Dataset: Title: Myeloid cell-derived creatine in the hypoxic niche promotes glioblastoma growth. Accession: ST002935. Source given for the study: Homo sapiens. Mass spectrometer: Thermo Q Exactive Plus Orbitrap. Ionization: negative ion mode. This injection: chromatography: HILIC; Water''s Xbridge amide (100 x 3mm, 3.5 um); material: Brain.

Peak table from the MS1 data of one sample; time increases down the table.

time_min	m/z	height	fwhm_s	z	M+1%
4.70	97.0294	5.1e5	29	-	-
4.70	152.0182	2.5e5	98	-	-
4.70	225.7958	2.5e5	29	-	-
4.70	111.0080	1.9e5	63	-	-
4.70	437.2910	1.8e5	31	-	-
4.70	178.9882	1.7e5	29	-	-
4.70	127.0513	1.3e5	45	-	-
4.70	96.0091	1.3e5	51	-	-
4.70	93.0094	1.2e5	69	-	-
4.70	216.8301	1.2e5	27	-	-
4.70	62.0213	1.1e5	57	-	-
4.70	327.2190	8.3e4	20	-	-
4.73	200.9985	1.4e6	49	-	-
4.73	275.0942	9.7e5	27	-	-
4.73	121.0233	5.2e5	25	-	-
4.73	226.0123	4.8e5	45	-	-
4.73	180.9909	4.6e5	49	-	-
4.73	120.8883	3.2e5	20	-	-
4.73	121.1699	3.0e5	33	-	-
4.73	274.0979	2.6e5	31	-	-
4.73	214.8326	2.3e5	49	-	-
4.73	196.9592	2.0e5	33	-	-
4.73	174.0771	1.8e5	47	-	-
4.73	133.9995	1.7e5	161	-	-
4.73	339.2000	1.7e5	41	-	-
4.73	259.0642	1.4e5	25	-	-
4.73	196.0250	1.1e5	16	-	-
4.73	327.0906	9.5e4	20	-	-
4.77	196.0381	2.4e5	29	-	-
4.77	265.0479	2.0e5	25	-	-
4.77	65.9984	2.0e5	65	-	-
4.77	134.9433	1.7e5	20	-	-
4.77	141.9237	9.5e4	18	-	-
4.80	219.0064	1.8e6	35	-	-
4.80	109.0406	1.7e6	43	-	-
4.80	194.9619	4.9e5	31	-	-
4.80	120.9943	4.2e5	27	-	-
4.80	295.0516	3.9e5	51	-	-
4.80	175.0248	3.6e5	22	-	-
4.80	89.0232	2.9e5	35	-	-
